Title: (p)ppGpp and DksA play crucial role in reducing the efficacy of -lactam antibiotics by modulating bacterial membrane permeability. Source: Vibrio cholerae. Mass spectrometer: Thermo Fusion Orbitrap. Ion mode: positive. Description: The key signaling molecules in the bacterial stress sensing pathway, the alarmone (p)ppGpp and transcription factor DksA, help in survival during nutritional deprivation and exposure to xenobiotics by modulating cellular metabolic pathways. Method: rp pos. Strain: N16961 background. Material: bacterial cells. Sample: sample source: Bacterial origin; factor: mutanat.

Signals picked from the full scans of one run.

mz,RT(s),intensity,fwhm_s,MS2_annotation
165.0909,29,4.0e4,32,
132.1497,31,3.7e5,9,
285.1911,31,9.4e4,7,
301.1686,31,7.2e4,7,
145.0347,31,4.0e4,9,
72.0810,33,1.3e6,7,
89.1075,33,1.1e6,7,
119.0191,33,6.2e5,7,
84.9599,33,5.7e5,7,
105.0035,33,5.2e5,7,
102.9705,33,4.8e5,7,
86.9929,33,3.3e5,5,
148.9758,33,2.5e5,5,
101.0085,33,2.4e5,5,
116.9860,33,2.3e5,5,
132.9983,33,2.2e5,5,
133.0347,33,1.8e5,5,
130.9653,33,1.4e5,5,
147.0139,33,1.3e5,5,
107.0009,33,9.4e4,5,
134.9966,33,9.2e4,5,
106.0042,33,8.4e4,5,
151.0088,33,7.0e4,5,
162.9914,33,5.2e4,5,
125.9863,33,4.1e4,5,
147.1128,34,1.5e5,9,
239.1982,36,1.4e6,9,
297.2400,36,3.5e5,9,
467.1020,36,2.6e5,9,
283.2244,36,1.7e5,9,
393.0831,36,1.6e5,9,
155.0679,36,1.3e5,9,
136.0733,36,1.2e5,9,
309.2036,36,9.7e4,9,
161.0937,36,7.8e4,9,
255.1567,36,7.5e4,9,
141.0887,36,6.7e4,9,
215.1254,36,3.7e4,12,
301.1411,36,3.6e4,9,
216.9227,38,1.9e6,5,
218.9197,38,6.0e5,5,
302.2551,38,6.5e4,11,
80.9480,40,2.1e6,7,
82.9450,40,7.3e5,7,
138.9065,40,5.6e5,7,
96.9219,40,3.2e5,5,
188.1757,42,1.2e5,5,
175.1190,42,8.6e4,7,
142.9481,42,6.1e4,9,
148.0605,43,3.6e6,5,C5H9NO4 [M+H]+
130.0500,43,4.5e5,5,
399.1446,43,2.2e5,7,C15H23N6O5S+
98.9843,43,1.2e5,9,
102.0551,43,9.0e4,5,C4H8NO2+
84.0445,43,7.0e4,5,
118.0863,43,5.1e4,5,
291.1299,45,7.3e4,7,
490.1766,47,1.8e5,5,
608.0889,47,1.7e5,9,
117.1023,47,1.6e5,5,
630.0708,47,6.2e4,11,
100.0758,47,6.1e4,5,
391.1823,47,5.6e4,5,
560.0791,49,1.0e6,7,C15H24N5O14P2+
315.5880,49,7.0e5,5,
162.0762,49,5.7e5,7,
116.0707,49,4.0e5,7,
428.0368,49,3.9e5,7,
344.2657,49,3.8e5,5,C16H34N5O3+
235.0925,49,3.3e5,7,
707.2216,49,3.0e5,5,
348.0704,49,2.9e5,5,
324.0592,49,2.4e5,7,
283.1053,49,2.2e5,5,
427.0953,49,2.0e5,5,
325.1129,49,2.0e5,5,
689.1217,49,8.2e4,7,
233.1132,49,7.6e4,7,
667.2292,49,7.5e4,7,
620.1002,49,7.0e4,7,
127.0390,49,6.9e4,7,
345.0645,49,6.8e4,5,
829.2821,49,6.4e4,7,
161.0922,49,6.3e4,7,
344.5907,49,5.8e4,5,
144.0656,49,5.5e4,9,
211.1917,49,5.4e4,7,
469.0707,49,5.4e4,5,
377.1303,49,5.1e4,5,
145.0496,49,5.0e4,7,
649.2187,49,5.0e4,7,
343.1234,49,4.1e4,7,
689.2111,49,4.0e4,9,
85.0285,49,3.5e4,9,
365.1057,50,2.1e6,9,
131.1180,50,1.6e6,7,C6H14N2O [M+H]+
114.0915,50,3.9e5,307,C6H12NO+
360.1501,50,2.3e5,7,
381.0794,50,1.2e5,9,
189.1234,50,1.2e5,7,
